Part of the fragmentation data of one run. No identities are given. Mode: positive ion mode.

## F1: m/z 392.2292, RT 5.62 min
```
97.1306(18)
99.0753(27)
109.1454(9)
111.0986(12)
113.1220(22)
115.1324(18)
123.0234(14)
157.0872(29)
171.1339(11)
262.1278(11)
329.2948(13)
332.2760(17)
334.2517(10)
356.3640(11)
357.1978(30)
373.3558(14)
374.3179(80)
375.2245(100)
```

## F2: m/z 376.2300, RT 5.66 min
```
97.0646(8)
99.0440(18)
101.0594(3)
113.0594(4)
115.0755(5)
123.0804(3)
141.0910(4)
142.0992(5)
157.0860(6)
263.0469(13)
264.0508(22)
319.1095(28)
320.1134(100)
```

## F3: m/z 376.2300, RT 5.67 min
```
97.0793(5)
99.0333(19)
111.0778(4)
112.9895(6)
115.0804(6)
123.1593(5)
157.0506(29)
169.0750(5)
264.1373(3)
299.1634(6)
315.9819(4)
319.0874(26)
320.1147(100)
340.1818(3)
341.1772(18)
357.3372(4)
358.3591(12)
359.1626(55)
```

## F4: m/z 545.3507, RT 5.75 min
```
285.1917(10)
371.1941(11)
385.3416(11)
415.2715(41)
455.1470(10)
457.3449(22)
468.3950(9)
470.4474(11)
471.7017(7)
485.2323(22)
487.2333(20)
510.3355(13)
517.3903(9)
526.4854(8)
527.4974(100)
528.4653(54)
536.8491(7)
538.0923(22)
```

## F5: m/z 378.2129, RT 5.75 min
```
97.0820(43)
99.0236(100)
101.1183(26)
109.1372(22)
111.1375(27)
113.0786(62)
123.0975(35)
137.1690(14)
141.1838(43)
157.1838(72)
171.1888(17)
231.1807(20)
248.1940(31)
315.2633(13)
332.3402(17)
343.2068(18)
360.1871(97)
361.2472(77)
```

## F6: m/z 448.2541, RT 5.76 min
```
97.0879(13)
99.0634(18)
109.0830(14)
113.0339(13)
115.0992(13)
123.1142(17)
141.1844(19)
157.0679(15)
169.0417(27)
204.0998(12)
318.2593(35)
371.1581(13)
381.1110(11)
403.3352(11)
413.2740(31)
429.5100(13)
430.3536(40)
431.2031(100)
```

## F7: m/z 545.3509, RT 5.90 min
```
123.0984(6)
265.0984(7)
345.1451(7)
383.2636(8)
413.1464(5)
415.2245(10)
431.2341(5)
457.2263(10)
469.2590(5)
485.0650(7)
487.2925(13)
509.5084(9)
510.4448(20)
526.7043(5)
527.3338(31)
528.3787(23)
536.6693(5)
545.3500(100)
```

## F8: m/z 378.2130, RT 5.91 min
```
85.1090(11)
97.0947(41)
99.0206(44)
101.1017(31)
111.0692(26)
113.1210(32)
115.0255(40)
123.1543(22)
139.1047(13)
141.1111(31)
157.1516(37)
248.0663(38)
290.3185(12)
318.1652(27)
342.3335(10)
343.2026(11)
360.3059(100)
361.1940(51)
```

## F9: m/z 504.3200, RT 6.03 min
```
97.0648(6)
99.0440(6)
111.0812(3)
113.0600(5)
115.0756(2)
123.0808(4)
319.1093(6)
375.1726(100)
431.2357(64)
448.1740(3)
487.2979(17)
```

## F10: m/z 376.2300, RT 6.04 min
```
97.0648(4)
99.0440(16)
109.0648(2)
113.0597(3)
115.0754(5)
123.0809(2)
137.0972(2)
141.0919(2)
142.0990(5)
157.0861(6)
263.0480(12)
264.0507(21)
319.1100(29)
320.1134(100)
```

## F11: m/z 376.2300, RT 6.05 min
```
97.0209(4)
99.0774(12)
113.0387(5)
115.0968(3)
141.0913(2)
157.1104(17)
169.1377(2)
264.0225(2)
299.2305(3)
301.0642(3)
316.2459(2)
319.1433(34)
320.1660(100)
321.1379(2)
341.2285(11)
359.2030(32)
```

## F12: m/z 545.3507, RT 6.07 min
```
213.1219(19)
327.9139(18)
354.2994(18)
355.1921(24)
385.0950(32)
410.4689(19)
415.3812(35)
459.4176(25)
468.1299(30)
483.4816(38)
485.5140(66)
487.0984(18)
499.3593(28)
510.4319(43)
511.2310(28)
526.9583(100)
527.6595(59)
528.4377(97)
```

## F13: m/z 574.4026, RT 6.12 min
```
123.1382(9)
137.1677(9)
255.2061(8)
295.2952(7)
401.1843(18)
444.2935(11)
481.2292(15)
482.2815(8)
487.4495(10)
497.3798(7)
514.3604(9)
516.4590(9)
521.3792(7)
523.5066(7)
539.2903(91)
555.4865(9)
556.4662(37)
557.3359(100)
```

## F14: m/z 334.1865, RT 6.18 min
```
97.0841(25)
101.1099(26)
109.1223(17)
111.1345(12)
113.0527(19)
115.1502(19)
123.1515(12)
149.1435(14)
155.1216(11)
156.9920(18)
167.1067(16)
169.1158(26)
171.1285(18)
204.1829(9)
274.2952(18)
299.1801(20)
316.2671(100)
317.2654(99)
```

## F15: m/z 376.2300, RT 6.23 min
```
99.0299(39)
101.1343(7)
109.0741(8)
113.0839(13)
115.1286(7)
123.1182(9)
127.1422(5)
141.1215(6)
157.1002(51)
171.1826(7)
299.1891(7)
316.2303(8)
319.2737(23)
320.1288(66)
331.2543(5)
341.1973(39)
357.3599(5)
359.1897(100)
```

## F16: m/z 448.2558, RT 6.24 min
```
97.0869(19)
99.0723(23)
113.1152(17)
115.1151(11)
123.0500(12)
141.1073(18)
157.0959(19)
169.1293(28)
289.2051(10)
290.1826(9)
318.1801(38)
371.0826(16)
403.2136(23)
412.3739(9)
413.2921(30)
429.4407(14)
430.3515(46)
431.1612(100)
```

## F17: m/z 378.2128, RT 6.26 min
```
97.1332(38)
99.1142(48)
109.1223(14)
111.0589(18)
113.1498(34)
115.0894(49)
123.0254(30)
125.1660(10)
141.1322(19)
142.1666(11)
155.2000(11)
157.1082(29)
191.2227(11)
248.1975(34)
318.1555(15)
342.2525(10)
360.1491(100)
361.0897(65)
```

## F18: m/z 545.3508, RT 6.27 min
```
283.1798(4)
355.1031(4)
369.1998(3)
415.1594(9)
447.2294(4)
457.3475(6)
469.3658(6)
483.2396(3)
485.3127(11)
486.7463(3)
487.4286(9)
499.5750(4)
501.3586(3)
509.2242(6)
510.3583(7)
527.3324(44)
528.2897(21)
545.3437(100)
```

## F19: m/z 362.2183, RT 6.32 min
```
95.0947(6)
97.1247(18)
99.0816(20)
101.1024(6)
111.1250(13)
113.0865(15)
115.1527(9)
123.1310(7)
157.1654(6)
181.2259(8)
215.0740(6)
232.1266(11)
285.0347(9)
302.1619(8)
327.2300(10)
344.1166(34)
345.1627(100)
362.2212(79)
```

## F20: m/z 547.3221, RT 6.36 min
```
377.3050(5)
399.3589(5)
417.3009(19)
418.4137(6)
447.3821(6)
459.3696(12)
473.3234(5)
485.4465(9)
487.2764(18)
489.2740(13)
496.2874(5)
501.5017(7)
503.4889(8)
511.5695(10)
512.3169(11)
528.3615(12)
529.4270(100)
530.3902(65)
```

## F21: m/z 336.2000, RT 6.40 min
```
97.0644(42)
101.0601(44)
115.0755(32)
123.0803(58)
131.0696(35)
137.0966(32)
158.1562(27)
164.1048(36)
178.1229(30)
204.1380(38)
222.1498(49)
318.2094(100)
318.2442(59)
```

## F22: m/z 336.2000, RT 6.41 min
```
113.1373(5)
123.0920(10)
137.1647(8)
164.2047(6)
195.0424(13)
204.1347(7)
222.1625(5)
248.1600(5)
262.2048(6)
276.1829(17)
278.2191(13)
290.2224(5)
294.2484(8)
300.2767(13)
301.2245(8)
308.2690(6)
318.1866(100)
319.2123(29)
```

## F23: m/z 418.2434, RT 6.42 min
```
113.1173(3)
123.1405(5)
191.0924(3)
275.1713(4)
277.2510(4)
289.3279(4)
293.1739(3)
321.2817(3)
359.2624(11)
361.2742(7)
363.2059(59)
373.3474(6)
375.4051(4)
377.3419(5)
383.3755(9)
384.2857(5)
401.3302(100)
402.3203(24)
```

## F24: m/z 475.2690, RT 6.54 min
```
99.0669(5)
112.9917(8)
123.0831(7)
139.1614(4)
157.1208(8)
346.1841(10)
399.2179(8)
401.2197(4)
416.3279(6)
417.3333(13)
419.3114(9)
420.2271(42)
425.3744(5)
440.3279(5)
441.2396(19)
457.4311(22)
458.3453(35)
459.2788(100)
```

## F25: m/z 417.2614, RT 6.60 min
```
97.0655(7)
99.0782(13)
113.1346(8)
123.1111(9)
141.1087(6)
153.1305(5)
157.0407(12)
167.0969(4)
199.1517(4)
288.3314(4)
341.2078(11)
358.3557(6)
373.2560(4)
383.2887(23)
399.3411(10)
400.3775(47)
401.2486(100)
409.7024(7)
```

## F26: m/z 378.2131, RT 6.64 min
```
97.0844(57)
99.0860(69)
101.1117(22)
111.0830(34)
113.0526(43)
114.9849(63)
123.0529(29)
141.0595(40)
155.1248(19)
157.1350(40)
171.1305(16)
231.0536(15)
248.2790(38)
318.2434(25)
342.2248(23)
359.3669(21)
360.3416(100)
361.3005(87)
```

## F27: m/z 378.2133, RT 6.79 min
```
85.0779(14)
97.0725(34)
99.0985(57)
101.1403(27)
111.0568(24)
113.1021(35)
115.1323(39)
123.0982(33)
141.0794(25)
142.1346(13)
157.0962(31)
248.1362(34)
318.1888(26)
343.2733(16)
349.9233(13)
359.4052(12)
360.2840(100)
361.2605(52)
```

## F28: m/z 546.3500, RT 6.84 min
```
104.1070(41)
105.1103(13)
106.1115(2)
184.0738(100)
185.0774(36)
186.0782(21)
528.3371(12)
546.3465(41)
```

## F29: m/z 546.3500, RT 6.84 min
```
184.0433(23)
185.0625(8)
186.0524(3)
526.3943(3)
527.3883(48)
528.3702(100)
529.3707(28)
```

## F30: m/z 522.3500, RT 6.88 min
```
104.1070(43)
105.1103(13)
184.0737(100)
185.0774(40)
186.0782(26)
504.3372(10)
522.3464(17)
```

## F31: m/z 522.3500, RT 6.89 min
```
184.0747(26)
185.0869(10)
186.0791(5)
502.3958(4)
503.4604(38)
504.4042(100)
```

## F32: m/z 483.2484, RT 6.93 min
```
104.1070(16)
105.1102(1)
146.9821(23)
184.0738(37)
185.0774(3)
299.2593(1)
337.2744(12)
359.2560(2)
439.2237(3)
464.3145(4)
465.3178(1)
483.2495(100)
```

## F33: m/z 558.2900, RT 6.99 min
```
104.1070(100)
133.0863(8)
177.1121(3)
201.1131(3)
283.2634(4)
319.1945(7)
443.1883(8)
455.1889(4)
499.2223(76)
502.2610(9)
558.2908(50)
```

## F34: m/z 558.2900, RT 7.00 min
```
283.3159(4)
371.2216(13)
372.3235(15)
373.3827(5)
428.3002(2)
481.4801(3)
497.3225(6)
498.4328(3)
499.2758(100)
500.2943(3)
502.3994(7)
506.7412(5)
507.4217(4)
523.3184(9)
539.4280(8)
540.4866(42)
541.4177(44)
550.0538(4)
```

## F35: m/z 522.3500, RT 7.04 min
```
104.1070(46)
105.1102(16)
184.0737(100)
185.0773(39)
186.0781(28)
339.2803(2)
461.2052(7)
504.3358(13)
522.3473(28)
```

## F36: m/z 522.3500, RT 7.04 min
```
184.0517(12)
185.0575(6)
186.1233(4)
461.1702(8)
502.3755(4)
504.3186(100)
505.3018(3)
```

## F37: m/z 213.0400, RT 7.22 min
```
123.0756(5)
139.1043(9)
149.0984(6)
153.0725(29)
155.1901(15)
157.1105(10)
167.1783(23)
171.0845(9)
177.1540(18)
185.1543(27)
194.2128(16)
195.1226(100)
196.2002(6)
```

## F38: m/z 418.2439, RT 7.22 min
```
95.0849(3)
123.0808(5)
123.1170(4)
149.1334(2)
163.0166(5)
307.1104(6)
331.2957(3)
335.8332(4)
360.8399(100)
363.1750(3)
401.3056(7)
```

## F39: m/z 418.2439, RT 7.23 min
```
123.0389(7)
149.1223(4)
151.1111(4)
289.2042(4)
293.2308(6)
305.1795(5)
331.2884(10)
359.2411(15)
361.4277(9)
363.2106(48)
373.2496(9)
375.3828(5)
377.2504(9)
383.3321(7)
391.4701(5)
401.3160(100)
402.3457(23)
410.7196(4)
```

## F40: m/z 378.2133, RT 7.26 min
```
99.0248(46)
109.1458(14)
111.0424(40)
115.0835(31)
123.1395(34)
141.1367(27)
157.0809(28)
159.0904(15)
171.1541(11)
195.1350(10)
248.1425(31)
295.1845(11)
318.2050(15)
342.1581(13)
343.2973(11)
359.2931(13)
360.3473(100)
361.2731(52)
```

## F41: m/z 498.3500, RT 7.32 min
```
184.0597(97)
185.0555(36)
186.0545(22)
439.2817(2)
478.3687(5)
479.4014(54)
480.3522(100)
481.1456(4)
```

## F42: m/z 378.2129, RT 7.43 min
```
99.0719(41)
101.1221(29)
111.1409(29)
113.1530(37)
115.1516(35)
123.0653(19)
137.1825(17)
139.0787(14)
141.0828(40)
142.1346(17)
157.1057(39)
171.1438(23)
195.1458(25)
196.2096(13)
248.1581(29)
318.2978(20)
360.3144(100)
361.3040(79)
```

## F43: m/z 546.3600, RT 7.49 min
```
184.0978(20)
373.2880(2)
469.4004(3)
486.3992(12)
487.3308(17)
488.3816(2)
510.7353(4)
511.3539(9)
528.4139(100)
529.3890(56)
```

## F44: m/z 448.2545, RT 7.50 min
```
115.1103(5)
123.1534(4)
141.1367(8)
142.1258(5)
157.0670(5)
169.1671(8)
289.2818(6)
290.1497(11)
318.2164(10)
371.2402(5)
388.2375(5)
389.3008(100)
390.2783(5)
413.2589(8)
429.4612(9)
430.3912(19)
431.3206(35)
432.1680(4)
```

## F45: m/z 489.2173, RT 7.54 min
```
377.0991(49)
433.1410(100)
471.4135(3)
```

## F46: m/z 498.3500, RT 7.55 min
```
184.2212(32)
185.1391(10)
186.1434(2)
479.4752(100)
480.2829(29)
```

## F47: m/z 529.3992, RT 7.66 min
```
184.0951(93)
511.4654(100)
```

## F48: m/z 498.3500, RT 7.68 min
```
104.1070(46)
105.1103(15)
106.1106(2)
184.0737(100)
185.0775(36)
186.0781(26)
315.2792(2)
480.3361(13)
498.3464(28)
```

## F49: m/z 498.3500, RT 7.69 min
```
104.0835(9)
184.1076(28)
185.1115(12)
186.0960(6)
478.3781(4)
479.4099(70)
480.3751(100)
```

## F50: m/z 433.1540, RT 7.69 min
```
159.0649(2)
215.1106(10)
223.0321(8)
227.1004(2)
244.9995(9)
271.2868(11)
279.1700(27)
321.0617(24)
335.1722(78)
373.1742(3)
375.2937(2)
377.0808(100)
397.3731(2)
415.3215(18)
416.2450(8)
```

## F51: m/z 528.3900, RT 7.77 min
```
104.1070(40)
184.0737(100)
258.1107(2)
510.3837(11)
528.3942(37)
```

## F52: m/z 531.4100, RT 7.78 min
```
104.1070(47)
105.1103(14)
184.0737(100)
185.0774(33)
186.0781(24)
512.3924(5)
513.3958(16)
531.4062(70)
```

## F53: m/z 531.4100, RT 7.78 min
```
184.0627(33)
185.0413(12)
186.0667(5)
511.4692(5)
512.4862(98)
513.4400(100)
```

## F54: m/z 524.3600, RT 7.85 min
```
184.0719(24)
185.0813(10)
186.0680(5)
504.4441(4)
505.4258(42)
506.3923(100)
507.1613(3)
```

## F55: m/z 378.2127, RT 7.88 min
```
97.0988(51)
99.0143(80)
101.1187(28)
113.1273(32)
115.0939(41)
123.0428(33)
157.1800(45)
171.1629(18)
177.1843(14)
195.2358(49)
196.2040(25)
248.1908(38)
318.2048(22)
320.2595(18)
343.2025(27)
359.3635(18)
360.3389(100)
361.2256(75)
```

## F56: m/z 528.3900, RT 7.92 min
```
184.0863(23)
510.4354(100)
511.3274(5)
```

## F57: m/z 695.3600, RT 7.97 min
```
393.1963(19)
451.2864(28)
465.3242(20)
507.3752(22)
521.5034(20)
565.3810(67)
607.4725(26)
634.3793(22)
635.4171(54)
636.5590(18)
637.4776(41)
649.5911(30)
656.7825(22)
676.9186(19)
677.5761(90)
678.6470(29)
686.7370(100)
687.4003(27)
```

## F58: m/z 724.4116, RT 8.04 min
```
480.4193(14)
550.3278(16)
577.3036(14)
594.4321(21)
607.6854(17)
636.4238(21)
648.5041(15)
649.4567(16)
663.5102(26)
664.4946(16)
665.5676(29)
666.5427(17)
688.3832(14)
689.4321(54)
705.5248(23)
706.5974(83)
707.5470(100)
716.0302(39)
```

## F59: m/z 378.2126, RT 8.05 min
```
85.0700(17)
99.0521(52)
101.1087(16)
111.1510(25)
113.1439(46)
115.1210(63)
123.1556(54)
141.1316(28)
142.0860(26)
155.1361(23)
157.1159(24)
195.1833(26)
248.1565(35)
318.1898(34)
342.6695(25)
343.3531(27)
360.2316(87)
361.2599(100)
```

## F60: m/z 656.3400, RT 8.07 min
```
526.3749(2)
621.5536(3)
638.6859(9)
639.4169(100)
```

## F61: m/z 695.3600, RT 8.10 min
```
223.2568(19)
367.3181(19)
377.1723(21)
405.2762(21)
409.2066(18)
435.2067(26)
451.3049(33)
477.3651(29)
509.5056(37)
565.3932(89)
595.4736(25)
619.3392(42)
621.5353(29)
635.4540(47)
637.4538(59)
651.4804(21)
677.4390(100)
678.6469(23)
```

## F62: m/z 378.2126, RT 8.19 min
```
97.0050(36)
99.0603(58)
101.0982(25)
111.0977(24)
113.0807(59)
115.1159(65)
123.1198(22)
157.0983(46)
195.2148(28)
248.2379(45)
315.2545(14)
318.2652(34)
319.3176(67)
322.0860(14)
342.0870(15)
343.2875(24)
360.2824(100)
361.1870(86)
```

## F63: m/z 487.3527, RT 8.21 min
```
346.3707(20)
427.3488(3)
429.2758(2)
469.3595(100)
470.4194(5)
```

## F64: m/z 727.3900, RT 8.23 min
```
123.0417(8)
133.0863(3)
137.0571(5)
181.0839(8)
193.0838(2)
195.0998(6)
209.0793(5)
221.1165(4)
237.1092(6)
253.1033(4)
253.1405(3)
267.1209(2)
295.1537(4)
369.1831(9)
557.2097(3)
613.2695(34)
669.3319(100)
727.3823(49)
```

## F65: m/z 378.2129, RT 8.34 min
```
95.0731(2)
97.0593(4)
99.0567(6)
101.0932(4)
113.0451(4)
115.0622(4)
141.1396(2)
157.1141(3)
248.2002(4)
319.1885(100)
320.3021(5)
343.1666(3)
360.3462(10)
361.2304(9)
```

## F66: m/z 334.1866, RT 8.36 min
```
99.0186(20)
101.1252(16)
111.1194(15)
113.0541(20)
115.0690(30)
131.0612(14)
149.1383(16)
151.1578(12)
157.0440(14)
167.1164(25)
169.0213(16)
171.1493(22)
204.1119(12)
215.1364(11)
274.1829(18)
299.2045(17)
316.2682(70)
317.1378(100)
```

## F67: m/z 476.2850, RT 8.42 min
```
95.0857(26)
97.0644(42)
99.0440(41)
113.0594(50)
121.0996(24)
123.0432(25)
123.0807(64)
133.0857(45)
139.0747(21)
175.0344(24)
276.2599(24)
283.2646(61)
319.1964(100)
417.3042(26)
417.8592(63)
458.7156(27)
467.4609(22)
476.2843(49)
```

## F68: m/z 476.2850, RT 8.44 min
```
271.2100(5)
291.2395(6)
319.3159(6)
347.2497(8)
363.2748(6)
377.2953(8)
389.3121(9)
403.3717(8)
416.7072(5)
417.3730(23)
419.2323(31)
431.3246(11)
433.3508(7)
441.4002(15)
442.3819(5)
458.4283(12)
459.3777(100)
460.3607(37)
```

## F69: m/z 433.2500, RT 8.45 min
```
127.1383(6)
249.2018(6)
289.2066(6)
313.3183(6)
319.2086(10)
320.8836(11)
322.8932(9)
333.2379(6)
345.2987(13)
373.2824(16)
375.3474(10)
377.0934(83)
387.3832(13)
397.3436(13)
398.1436(6)
405.4391(7)
415.3000(100)
416.2368(62)
```

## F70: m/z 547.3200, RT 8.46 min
```
357.2421(5)
359.2552(5)
417.3343(22)
433.4004(10)
447.4016(6)
459.4186(12)
473.3545(6)
485.4905(9)
487.3275(26)
488.7714(7)
489.3890(13)
503.2169(8)
511.3922(7)
512.3007(11)
528.5750(14)
529.4099(100)
530.3387(43)
538.7308(8)
```

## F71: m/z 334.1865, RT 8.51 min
```
97.1182(18)
99.1209(14)
101.0654(32)
109.1234(13)
111.0987(9)
113.0695(19)
115.1252(19)
131.0973(10)
155.1189(10)
157.1660(16)
167.1325(17)
169.1462(21)
170.9991(31)
215.1654(15)
274.1437(33)
299.1919(13)
316.1671(70)
317.1906(100)
```

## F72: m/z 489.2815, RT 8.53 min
```
283.1224(8)
319.2760(4)
329.2420(5)
359.3398(8)
401.3805(6)
407.2802(7)
425.3729(5)
429.1682(13)
431.2782(16)
433.3065(8)
443.4091(12)
445.2786(9)
453.3615(9)
454.3129(8)
461.1946(6)
471.4038(100)
472.2769(33)
480.8331(50)
```

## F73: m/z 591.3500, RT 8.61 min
```
361.3858(9)
403.2363(12)
417.2458(7)
433.3676(8)
461.2525(31)
477.4120(8)
503.3506(16)
517.3138(11)
529.6039(11)
531.3119(35)
533.3432(31)
545.2779(13)
547.4422(18)
555.3795(15)
556.3291(10)
572.7698(18)
573.4555(100)
574.5242(57)
```

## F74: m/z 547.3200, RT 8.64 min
```
343.2501(5)
415.3217(5)
417.3774(18)
433.3966(8)
447.3957(6)
459.2906(13)
471.3551(5)
485.5195(9)
487.3265(22)
489.3419(11)
501.5222(7)
503.5971(6)
511.5102(8)
512.3828(8)
528.5783(15)
529.5068(100)
530.4214(36)
539.0203(8)
```

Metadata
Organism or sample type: Homo sapiens
Mass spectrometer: LTQ Velos ETD
Sample: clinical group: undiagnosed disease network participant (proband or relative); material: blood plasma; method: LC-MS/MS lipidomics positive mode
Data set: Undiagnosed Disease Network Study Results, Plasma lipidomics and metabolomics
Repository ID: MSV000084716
